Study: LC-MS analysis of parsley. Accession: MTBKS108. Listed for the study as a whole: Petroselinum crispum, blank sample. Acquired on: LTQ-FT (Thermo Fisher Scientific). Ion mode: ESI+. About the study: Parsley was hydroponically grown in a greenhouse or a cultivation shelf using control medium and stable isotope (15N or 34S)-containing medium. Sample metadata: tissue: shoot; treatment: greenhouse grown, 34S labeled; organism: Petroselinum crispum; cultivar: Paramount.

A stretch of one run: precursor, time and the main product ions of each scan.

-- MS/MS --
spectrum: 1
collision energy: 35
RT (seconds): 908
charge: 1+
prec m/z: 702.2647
433.060 / 39
536.284 / 54
552.679 / 33
613.156 / 18
639.949 / 100
684.126 / 20
685.103 / 18

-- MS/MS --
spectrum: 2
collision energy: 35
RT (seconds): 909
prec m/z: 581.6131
299.115 / 28
306.921 / 49
309.381 / 17
359.117 / 46
374.883 / 29
379.032 / 22
389.007 / 28
390.123 / 33
396.930 / 94
399.243 / 82
400.935 / 100
404.229 / 17
404.949 / 21
419.050 / 90
428.815 / 40
447.175 / 36
481.084 / 57
482.996 / 31
485.104 / 12
560.893 / 13
562.847 / 16
573.470 / 12

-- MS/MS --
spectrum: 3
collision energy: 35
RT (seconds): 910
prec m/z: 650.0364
290.171 / 50
425.220 / 78
488.248 / 64
509.146 / 50
512.832 / 42
526.758 / 100
537.793 / 96

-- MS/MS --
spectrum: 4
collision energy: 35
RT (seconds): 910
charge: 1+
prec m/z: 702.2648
516.505 / 43
522.305 / 60
540.394 / 49
603.994 / 35
608.386 / 41
611.921 / 30
668.176 / 49
684.119 / 100

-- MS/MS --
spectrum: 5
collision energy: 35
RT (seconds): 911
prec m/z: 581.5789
238.129 / 7
239.080 / 18
269.244 / 10
276.883 / 13
282.344 / 15
333.206 / 12
358.926 / 18
363.808 / 14
372.065 / 13
373.198 / 35
389.175 / 21
398.433 / 15
399.090 / 34
401.096 / 75
401.866 / 11
419.031 / 100
429.137 / 16
435.263 / 15
449.388 / 17
492.447 / 8
555.207 / 21
563.352 / 9

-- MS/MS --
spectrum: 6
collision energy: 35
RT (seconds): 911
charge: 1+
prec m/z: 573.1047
261.190 / 4
277.015 / 7
288.927 / 8
306.958 / 9
320.784 / 6
350.938 / 10
357.054 / 6
375.362 / 4
381.059 / 66
393.104 / 13
396.884 / 25
399.050 / 10
411.159 / 23
439.058 / 29
453.054 / 7
469.114 / 11
477.129 / 4
489.277 / 5
501.172 / 3
512.741 / 3
536.965 / 21
555.024 / 100

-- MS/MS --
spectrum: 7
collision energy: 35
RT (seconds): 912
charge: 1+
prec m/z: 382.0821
145.967 / 8
163.987 / 10
181.103 / 27
201.065 / 12
202.004 / 24
218.117 / 3
219.216 / 21
220.076 / 18
235.000 / 14
236.058 / 16
253.140 / 82
266.049 / 3
292.036 / 14
294.136 / 4
295.093 / 4
307.171 / 29
310.181 / 7
319.860 / 46
336.270 / 4
345.966 / 21
349.779 / 4
363.984 / 100

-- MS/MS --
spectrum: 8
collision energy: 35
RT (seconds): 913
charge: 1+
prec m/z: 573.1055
277.002 / 8
306.999 / 6
320.823 / 6
336.352 / 7
351.018 / 6
362.997 / 10
375.052 / 6
379.407 / 3
381.088 / 51
393.033 / 25
396.002 / 4
397.011 / 18
399.017 / 14
410.801 / 21
411.452 / 6
439.278 / 25
453.282 / 5
475.000 / 4
537.107 / 14
543.003 / 5
555.067 / 100
557.105 / 10

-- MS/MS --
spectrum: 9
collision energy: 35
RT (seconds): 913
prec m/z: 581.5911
172.903 / 25
306.863 / 22
346.246 / 16
358.847 / 31
373.095 / 40
389.093 / 100
398.943 / 70
401.164 / 33
405.032 / 19
406.935 / 40
410.106 / 52
418.880 / 21
420.099 / 18
429.252 / 12
458.275 / 37
481.018 / 14
485.283 / 14
490.963 / 15
537.085 / 17
537.889 / 16
544.598 / 17
573.298 / 44

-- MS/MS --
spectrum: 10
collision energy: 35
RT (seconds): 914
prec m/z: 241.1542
83.986 / 20
98.045 / 4
126.076 / 2
128.018 / 29
144.081 / 16
158.049 / 3
168.115 / 3
196.065 / 100
213.204 / 5
223.036 / 6

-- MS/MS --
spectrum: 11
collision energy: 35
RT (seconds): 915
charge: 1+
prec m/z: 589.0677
276.979 / 16
306.930 / 23
319.090 / 6
336.736 / 9
367.006 / 24
372.991 / 3
391.071 / 10
396.956 / 31
409.136 / 63
427.065 / 100
570.834 / 10

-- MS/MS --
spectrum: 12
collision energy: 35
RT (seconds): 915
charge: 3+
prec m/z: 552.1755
296.586 / 48
314.923 / 82
336.672 / 42
354.744 / 63
359.157 / 74
360.033 / 29
370.204 / 68
371.348 / 81
420.047 / 56
431.523 / 44
436.271 / 96
447.085 / 29
448.814 / 34
454.111 / 86
455.673 / 61
461.184 / 40
496.054 / 44
506.007 / 100
524.400 / 29
534.761 / 77
605.143 / 54
760.814 / 46

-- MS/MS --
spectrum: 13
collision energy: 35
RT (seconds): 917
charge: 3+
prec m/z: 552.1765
282.340 / 39
315.079 / 39
346.056 / 37
370.214 / 44
370.967 / 57
377.942 / 35
390.359 / 44
417.809 / 20
420.426 / 26
423.163 / 20
435.954 / 31
449.626 / 22
453.968 / 24
455.729 / 19
460.274 / 64
472.220 / 33
485.030 / 58
531.129 / 26
533.715 / 69
534.326 / 100
569.379 / 20
589.260 / 52

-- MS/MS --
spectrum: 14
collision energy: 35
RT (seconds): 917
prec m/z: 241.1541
84.018 / 21
97.978 / 3
126.039 / 3
128.008 / 27
144.090 / 16
157.964 / 2
168.043 / 4
196.035 / 100
213.172 / 6
223.130 / 5

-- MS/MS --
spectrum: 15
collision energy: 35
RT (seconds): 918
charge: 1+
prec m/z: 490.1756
147.993 / 100
180.881 / 2
230.158 / 6
352.736 / 5
355.276 / 2
355.897 / 7
359.344 / 8
361.343 / 4
367.401 / 3
375.145 / 5
392.103 / 3
399.342 / 5
418.743 / 6
454.229 / 14
472.013 / 5

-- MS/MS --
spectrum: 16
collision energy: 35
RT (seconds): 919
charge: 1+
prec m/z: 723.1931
381.179 / 68
531.099 / 12
561.117 / 47
626.481 / 100
633.214 / 30
687.257 / 21

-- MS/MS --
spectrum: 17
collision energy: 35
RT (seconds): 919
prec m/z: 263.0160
106.931 / 3
129.941 / 6
134.172 / 4
147.079 / 5
173.022 / 3
183.009 / 3
185.090 / 4
192.237 / 2
199.193 / 4
202.109 / 2
203.120 / 5
204.018 / 4
205.966 / 6
217.093 / 18
220.193 / 2
221.237 / 3
228.084 / 32
230.768 / 3
234.740 / 12
244.931 / 100
246.000 / 28
248.099 / 4

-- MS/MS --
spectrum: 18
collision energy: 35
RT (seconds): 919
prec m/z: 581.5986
228.136 / 26
269.051 / 19
277.087 / 62
287.299 / 22
338.988 / 14
358.801 / 25
360.406 / 14
368.953 / 32
389.228 / 35
397.193 / 31
399.297 / 43
401.085 / 100
406.960 / 31
419.020 / 43
431.341 / 17
447.080 / 29
484.999 / 16
486.076 / 54
492.939 / 17
563.054 / 27
572.666 / 21
574.193 / 14

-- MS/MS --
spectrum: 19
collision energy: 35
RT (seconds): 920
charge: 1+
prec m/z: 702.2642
337.257 / 82
361.020 / 95
479.030 / 31
490.802 / 48
513.145 / 82
537.309 / 54
538.321 / 37
569.166 / 100
605.041 / 94

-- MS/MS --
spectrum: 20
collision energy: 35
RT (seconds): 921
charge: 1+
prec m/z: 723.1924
322.665 / 30
520.183 / 26
528.850 / 34
531.160 / 47
624.987 / 100
677.144 / 68
705.155 / 87

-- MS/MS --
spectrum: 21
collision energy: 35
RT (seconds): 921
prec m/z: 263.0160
129.999 / 6
134.091 / 4
156.070 / 3
163.073 / 3
164.818 / 5
173.005 / 6
187.050 / 2
189.099 / 4
190.940 / 5
203.067 / 4
206.109 / 6
216.934 / 48
219.008 / 12
227.103 / 19
228.030 / 49
229.780 / 3
230.948 / 3
234.914 / 4
244.224 / 30
245.015 / 100
246.078 / 44
247.939 / 6

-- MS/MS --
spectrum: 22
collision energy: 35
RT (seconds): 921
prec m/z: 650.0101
312.170 / 55
342.102 / 48
417.134 / 92
426.878 / 81
557.534 / 100
632.066 / 44

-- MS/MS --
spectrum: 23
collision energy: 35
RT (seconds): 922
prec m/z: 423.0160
237.144 / 4
274.715 / 3
289.010 / 5
292.957 / 2
303.278 / 2
307.139 / 3
314.974 / 2
317.124 / 8
318.994 / 2
327.005 / 3
331.049 / 2
332.800 / 2
356.688 / 4
358.729 / 2
361.004 / 13
362.947 / 15
376.953 / 3
379.272 / 29
387.084 / 10
390.970 / 5
393.068 / 4
405.045 / 100

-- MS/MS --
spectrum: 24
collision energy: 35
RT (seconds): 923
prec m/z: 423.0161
148.006 / 4
230.971 / 3
300.908 / 2
307.047 / 3
317.037 / 13
319.021 / 3
324.959 / 2
327.089 / 4
330.999 / 3
332.928 / 4
339.299 / 3
342.949 / 3
358.734 / 7
361.148 / 11
363.161 / 10
379.133 / 39
387.117 / 12
390.885 / 5
393.146 / 3
405.044 / 100
413.182 / 2

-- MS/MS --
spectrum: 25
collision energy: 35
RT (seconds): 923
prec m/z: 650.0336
306.480 / 100
396.749 / 53
516.323 / 53
521.240 / 86

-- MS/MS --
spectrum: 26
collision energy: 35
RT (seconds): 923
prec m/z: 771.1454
579.001 / 100
589.074 / 91
608.953 / 60
752.528 / 39

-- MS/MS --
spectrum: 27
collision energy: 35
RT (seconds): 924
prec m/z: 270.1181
152.928 / 5
163.092 / 2
181.935 / 4
182.978 / 5
189.061 / 3
199.118 / 2
200.134 / 3
205.968 / 4
222.066 / 2
224.061 / 3
224.838 / 3
225.956 / 4
239.945 / 44
252.046 / 100
253.137 / 4

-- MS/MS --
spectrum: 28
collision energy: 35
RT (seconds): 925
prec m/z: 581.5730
238.171 / 6
366.697 / 9
388.995 / 39
396.737 / 5
399.097 / 40
400.997 / 23
404.443 / 25
407.260 / 18
410.193 / 14
418.097 / 14
419.034 / 26
419.907 / 5
423.203 / 5
427.073 / 6
435.187 / 9
437.084 / 7
447.123 / 12
499.993 / 100
549.131 / 8
555.120 / 17
562.408 / 16
573.356 / 9

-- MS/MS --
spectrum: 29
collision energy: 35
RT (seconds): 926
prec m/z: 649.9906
357.002 / 35
446.175 / 37
516.092 / 100
519.940 / 30
550.273 / 29
559.594 / 24
632.146 / 47

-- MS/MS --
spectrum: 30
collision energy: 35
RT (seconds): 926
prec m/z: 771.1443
397.253 / 17
427.145 / 12
589.056 / 100
608.964 / 19
673.252 / 13
679.243 / 29

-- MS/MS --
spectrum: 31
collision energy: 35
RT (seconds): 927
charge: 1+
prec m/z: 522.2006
163.067 / 6
179.947 / 9
272.715 / 5
281.081 / 6
287.114 / 6
288.304 / 9
288.966 / 7
310.133 / 5
324.822 / 100
329.967 / 9
332.096 / 5
341.802 / 6
342.718 / 38
384.389 / 4
418.080 / 8
424.066 / 37
438.956 / 6
450.333 / 4
474.209 / 8
486.287 / 38
504.079 / 58
504.776 / 26

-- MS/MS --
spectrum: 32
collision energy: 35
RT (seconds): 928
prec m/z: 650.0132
354.175 / 48
360.929 / 46
391.061 / 30
440.968 / 100
458.286 / 67
467.144 / 33
520.026 / 59
553.535 / 82

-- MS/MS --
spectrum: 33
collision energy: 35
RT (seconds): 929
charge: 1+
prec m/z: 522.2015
271.207 / 7
288.713 / 16
313.804 / 17
324.830 / 100
329.862 / 17
336.932 / 10
340.224 / 7
341.222 / 6
342.251 / 45
343.071 / 30
379.201 / 10
423.970 / 46
426.306 / 8
447.202 / 21
450.226 / 13
468.847 / 8
477.471 / 7
486.443 / 27
502.792 / 9
503.471 / 15
504.109 / 60
504.889 / 42

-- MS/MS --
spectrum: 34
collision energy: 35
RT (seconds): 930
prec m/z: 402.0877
145.073 / 4
187.101 / 3
198.011 / 3
205.014 / 100
248.978 / 16
258.987 / 4
268.031 / 9
269.218 / 3
270.125 / 5
271.273 / 5
301.052 / 9
313.903 / 3
321.147 / 3
325.384 / 3
327.317 / 3
338.936 / 4
348.987 / 4
358.407 / 3
383.862 / 25
384.819 / 33

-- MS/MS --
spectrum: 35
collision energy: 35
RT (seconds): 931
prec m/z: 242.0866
83.944 / 25
85.044 / 4
98.005 / 4
99.872 / 3
126.131 / 2
127.963 / 31
129.131 / 3
144.115 / 17
152.062 / 2
158.137 / 3
168.075 / 5
188.885 / 3
196.031 / 100
197.068 / 18
199.986 / 3
213.157 / 5
214.182 / 3
223.957 / 31
224.925 / 7

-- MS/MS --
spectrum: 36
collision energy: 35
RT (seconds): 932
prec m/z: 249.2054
100.950 / 2
109.083 / 4
117.004 / 4
123.127 / 5
151.135 / 2
161.005 / 8
171.046 / 3
172.925 / 100
175.034 / 4
176.952 / 3
185.100 / 3
189.061 / 4
201.987 / 7
203.147 / 11
204.198 / 3
206.822 / 2
213.247 / 3
220.984 / 4
230.950 / 62
232.077 / 16

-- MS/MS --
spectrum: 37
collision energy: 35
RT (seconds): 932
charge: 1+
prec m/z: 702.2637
337.010 / 34
492.534 / 31
509.922 / 37
537.315 / 91
550.776 / 43
569.012 / 100
671.176 / 50

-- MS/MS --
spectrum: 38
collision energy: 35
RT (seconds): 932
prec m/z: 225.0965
91.030 / 3
105.029 / 17
110.023 / 3
118.951 / 3
136.944 / 7
141.061 / 3
146.945 / 13
152.885 / 3
162.187 / 3
167.049 / 4
179.155 / 8
180.807 / 6
183.205 / 8
184.082 / 7
189.187 / 12
194.186 / 3
197.230 / 9
207.149 / 100
208.186 / 15
209.061 / 45
210.070 / 3
211.009 / 4

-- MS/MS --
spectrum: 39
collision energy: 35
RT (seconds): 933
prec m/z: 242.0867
83.993 / 26
84.961 / 3
98.016 / 5
126.062 / 3
128.025 / 33
129.109 / 4
144.026 / 16
145.020 / 3
151.835 / 3
158.008 / 3
167.926 / 5
188.947 / 3
196.015 / 100
197.116 / 23
200.114 / 2
206.761 / 4
213.219 / 5
223.937 / 32
224.826 / 9

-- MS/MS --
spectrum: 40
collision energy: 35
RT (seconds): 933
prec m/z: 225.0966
94.991 / 3
99.979 / 4
104.989 / 18
121.009 / 3
124.055 / 3
133.094 / 5
137.115 / 5
141.149 / 3
147.009 / 18
149.996 / 2
164.878 / 6
166.991 / 3
178.883 / 15
181.113 / 11
183.986 / 5
188.971 / 10
193.083 / 4
197.136 / 16
207.016 / 100
207.931 / 14
208.955 / 51
213.191 / 2

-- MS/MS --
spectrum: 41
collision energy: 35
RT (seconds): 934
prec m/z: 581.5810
269.221 / 11
277.300 / 11
289.143 / 12
307.073 / 38
358.893 / 13
396.969 / 10
399.255 / 35
400.902 / 29
446.865 / 25
482.997 / 22
499.936 / 53
519.166 / 14
554.746 / 10
572.926 / 100

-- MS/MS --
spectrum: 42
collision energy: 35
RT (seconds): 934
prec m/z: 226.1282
162.893 / 8
180.145 / 9
191.031 / 11
198.204 / 2
208.076 / 60
208.908 / 100

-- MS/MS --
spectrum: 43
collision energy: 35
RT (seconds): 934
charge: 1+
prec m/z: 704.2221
218.895 / 11
231.004 / 5
260.829 / 5
287.039 / 37
329.010 / 30
347.044 / 21
364.368 / 7
365.036 / 100
414.855 / 8
432.921 / 3
450.876 / 4
457.240 / 7
503.109 / 4
512.122 / 11
520.911 / 27
538.673 / 9
614.485 / 5
651.372 / 10
668.146 / 6
668.781 / 4
685.958 / 4
686.887 / 3

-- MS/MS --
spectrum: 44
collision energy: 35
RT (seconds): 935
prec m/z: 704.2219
208.835 / 8
218.904 / 55
285.083 / 11
287.085 / 45
299.143 / 4
304.887 / 11
329.038 / 17
347.003 / 28
364.930 / 100
375.072 / 6
414.775 / 16
428.757 / 5
432.755 / 8
450.718 / 25
457.076 / 5
487.571 / 7
520.870 / 38
568.039 / 5
614.725 / 6
632.885 / 11
651.119 / 7
668.418 / 18

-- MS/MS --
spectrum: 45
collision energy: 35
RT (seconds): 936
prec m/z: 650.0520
312.048 / 25
441.104 / 32
441.948 / 100
587.213 / 46

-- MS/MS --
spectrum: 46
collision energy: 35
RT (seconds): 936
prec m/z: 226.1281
147.964 / 3
156.016 / 3
162.907 / 8
180.061 / 11
190.943 / 18
198.004 / 5
208.017 / 77
208.947 / 100

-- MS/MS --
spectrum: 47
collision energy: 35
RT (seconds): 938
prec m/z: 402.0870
130.858 / 16
204.154 / 8
204.976 / 100
222.072 / 8
223.234 / 9
251.141 / 22
267.797 / 10
270.152 / 13
298.104 / 7
301.208 / 7
312.155 / 21
312.816 / 7
320.947 / 9
331.320 / 18
339.827 / 14
341.236 / 9
348.747 / 19
366.752 / 25
373.229 / 8
384.174 / 58
385.100 / 73
387.108 / 24

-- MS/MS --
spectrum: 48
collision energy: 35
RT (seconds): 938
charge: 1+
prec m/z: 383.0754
181.059 / 3
201.942 / 3
203.033 / 8
218.983 / 4
221.048 / 9
235.092 / 3
237.018 / 2
245.257 / 3
253.012 / 10
254.172 / 7
259.982 / 2
263.180 / 2
276.963 / 30
287.070 / 44
300.788 / 3
302.130 / 17
306.935 / 3
311.301 / 3
320.849 / 23
323.000 / 2
347.116 / 17
365.020 / 100

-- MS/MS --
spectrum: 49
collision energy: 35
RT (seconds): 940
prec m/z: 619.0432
367.051 / 5
408.837 / 3
410.865 / 7
426.984 / 100
437.277 / 4
439.036 / 12
443.192 / 6
501.119 / 2
519.288 / 3
600.800 / 2

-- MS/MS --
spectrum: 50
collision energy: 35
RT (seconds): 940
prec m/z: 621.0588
202.901 / 8
308.996 / 3
355.233 / 5
385.177 / 9
409.062 / 5
413.289 / 5
423.302 / 5
428.286 / 17
429.108 / 100
434.214 / 7
439.208 / 5
440.958 / 15
499.234 / 7
523.339 / 7
556.728 / 3
602.768 / 9

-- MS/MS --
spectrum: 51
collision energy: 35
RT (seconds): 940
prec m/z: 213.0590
106.913 / 11
122.962 / 4
124.924 / 3
140.941 / 5
148.902 / 2
194.995 / 100

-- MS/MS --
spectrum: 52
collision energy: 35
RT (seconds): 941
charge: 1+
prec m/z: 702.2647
337.320 / 16
359.295 / 20
404.271 / 48
509.592 / 32
512.264 / 92
536.023 / 100
657.536 / 26
658.148 / 34

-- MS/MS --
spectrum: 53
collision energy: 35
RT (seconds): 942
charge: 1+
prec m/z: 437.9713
391.979 / 3
393.943 / 100
420.045 / 8

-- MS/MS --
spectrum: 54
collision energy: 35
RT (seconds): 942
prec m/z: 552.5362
315.306 / 24
319.171 / 14
324.992 / 52
360.070 / 100
363.205 / 8
375.132 / 8
390.127 / 21
406.152 / 15
417.762 / 11
420.393 / 10
429.973 / 19
454.277 / 9
456.491 / 12
507.550 / 15
517.288 / 12
533.954 / 20
535.263 / 20

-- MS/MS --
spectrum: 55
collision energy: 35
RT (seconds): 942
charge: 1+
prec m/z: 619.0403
309.030 / 4
393.174 / 5
411.357 / 10
413.154 / 8
417.447 / 5
423.033 / 6
429.078 / 100
443.043 / 4
444.844 / 13
507.905 / 9
521.110 / 3
521.841 / 3
602.734 / 4

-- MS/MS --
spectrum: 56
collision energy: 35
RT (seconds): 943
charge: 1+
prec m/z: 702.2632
259.920 / 37
338.088 / 60
491.148 / 87
494.444 / 75
512.009 / 50
523.126 / 100
535.062 / 95
536.265 / 47

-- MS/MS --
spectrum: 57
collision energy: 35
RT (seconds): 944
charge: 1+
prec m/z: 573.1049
261.175 / 4
313.076 / 5
320.888 / 4
336.266 / 6
349.245 / 3
357.057 / 3
359.965 / 7
367.096 / 6
381.100 / 57
393.077 / 6
410.985 / 26
421.298 / 7
422.813 / 3
438.922 / 44
443.384 / 4
462.195 / 7
469.329 / 6
511.015 / 7
536.674 / 8
537.367 / 15
555.110 / 100
557.248 / 14

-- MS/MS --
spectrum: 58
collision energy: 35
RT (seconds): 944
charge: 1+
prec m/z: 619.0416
246.954 / 2
366.968 / 7
426.369 / 15
427.049 / 100
438.991 / 25
558.934 / 3

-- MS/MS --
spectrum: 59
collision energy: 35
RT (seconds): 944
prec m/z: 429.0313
236.959 / 3
323.058 / 19
325.116 / 2
367.042 / 5
369.011 / 3
393.013 / 18
411.039 / 100

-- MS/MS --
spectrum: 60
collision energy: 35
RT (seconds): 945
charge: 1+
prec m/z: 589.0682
277.042 / 12
302.963 / 2
306.996 / 20
319.023 / 4
336.788 / 9
366.984 / 24
372.982 / 2
391.110 / 10
396.884 / 31
409.023 / 59
427.046 / 100
570.588 / 3
571.221 / 5

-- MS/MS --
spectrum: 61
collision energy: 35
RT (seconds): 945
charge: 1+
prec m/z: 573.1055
234.252 / 2
261.154 / 3
337.099 / 5
345.184 / 3
350.938 / 4
374.847 / 6
381.043 / 53
393.209 / 10
399.387 / 3
411.057 / 18
423.127 / 4
429.236 / 4
439.117 / 45
444.211 / 3
453.189 / 8
467.223 / 4
493.066 / 3
511.857 / 2
529.123 / 4
537.194 / 23
540.959 / 4
555.188 / 100

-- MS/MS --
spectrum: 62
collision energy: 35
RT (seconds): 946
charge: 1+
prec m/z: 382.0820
129.963 / 2
181.016 / 15
200.834 / 17
201.949 / 8
218.052 / 3
218.933 / 7
220.084 / 8
234.036 / 3
234.980 / 10
249.082 / 2
253.048 / 32
276.104 / 5
292.174 / 4
293.269 / 2
299.682 / 2
307.176 / 27
320.047 / 18
336.156 / 3
337.960 / 10
346.089 / 12
349.855 / 3
363.969 / 100

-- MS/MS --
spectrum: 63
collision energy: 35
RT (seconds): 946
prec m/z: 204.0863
96.100 / 11
113.945 / 32
119.048 / 4
119.930 / 6
126.023 / 37
137.895 / 12
143.055 / 7
143.990 / 20
146.088 / 10
147.130 / 5
148.197 / 4
150.138 / 4
156.015 / 22
158.065 / 28
161.114 / 11
161.929 / 25
163.143 / 7
168.035 / 56
172.113 / 18
173.959 / 9
181.032 / 14
186.124 / 100
